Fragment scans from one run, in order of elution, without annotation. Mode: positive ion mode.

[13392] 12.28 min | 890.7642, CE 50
m/z (Th),Rel. Int.
106.9527,265
110.0714,1000
120.0807,375
129.1024,281

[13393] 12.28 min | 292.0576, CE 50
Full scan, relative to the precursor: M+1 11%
m/z (Th),Rel. Int.
55.6484,96
63.4058,75
71.6046,82
76.8370,87
80.0493,1000
97.0284,401
245.4023,83

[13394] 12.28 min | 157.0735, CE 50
m/z (Th),Rel. Int.
83.0605,43
84.0635,123
94.0482,64
96.0639,73
110.0711,258
111.0750,1000

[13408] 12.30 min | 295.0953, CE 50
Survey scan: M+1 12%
m/z (Th),Rel. Int.
53.1685,666
56.0494,1000
65.1108,674
71.8417,753
74.0236,685
84.0444,764
108.3477,760
136.2535,739
151.4232,729
223.3101,765

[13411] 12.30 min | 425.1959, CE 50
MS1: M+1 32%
m/z (Th),Rel. Int.
149.0758,427
219.0701,1000
241.2878,387
248.1187,395
278.1430,716
318.0637,444
339.8237,432

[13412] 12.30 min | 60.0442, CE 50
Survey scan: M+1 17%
m/z (Th),Rel. Int.
42.0337,23
43.0178,380
60.0443,1000

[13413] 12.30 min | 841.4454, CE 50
m/z (Th),Rel. Int.
110.0708,1000
120.0811,165
129.1021,218
263.1472,198

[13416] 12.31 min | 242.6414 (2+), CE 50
m/z (Th),Rel. Int.
58.0650,742
67.0542,228
74.0237,209
84.0806,1000
88.0391,648
98.0783,169
134.0450,232
153.6121,186
240.1697,596
306.2147,287

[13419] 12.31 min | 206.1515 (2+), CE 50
m/z (Th),Rel. Int.
58.0651,233
60.0806,155
69.2020,97
84.0808,281
88.5634,94
101.0796,99
107.4248,106
197.1692,95
206.1522,1000
241.1517,115

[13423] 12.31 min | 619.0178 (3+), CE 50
m/z (Th),Rel. Int.
204.3571,1000
539.4064,924
1435.4351,898
1551.1449,984

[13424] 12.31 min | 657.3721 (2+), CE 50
m/z (Th),Rel. Int.
154.2522,1000
213.0103,921
245.5560,984
343.0477,862
543.3076,878

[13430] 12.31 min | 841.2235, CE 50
m/z (Th),Rel. Int.
506.2814,1000
667.4137,717
823.3236,799

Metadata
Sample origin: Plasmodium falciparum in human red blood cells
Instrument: Thermo Orbitrap Exploris 240
This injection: health: infected; time: 8 h; strain: PfD7-GFP; material: red blood cells; dose: 41 µM; chromatography: HILIC; Atlantis Premier BEH Z-HILIC (100 x 2.1mm, 1.7um)
Study: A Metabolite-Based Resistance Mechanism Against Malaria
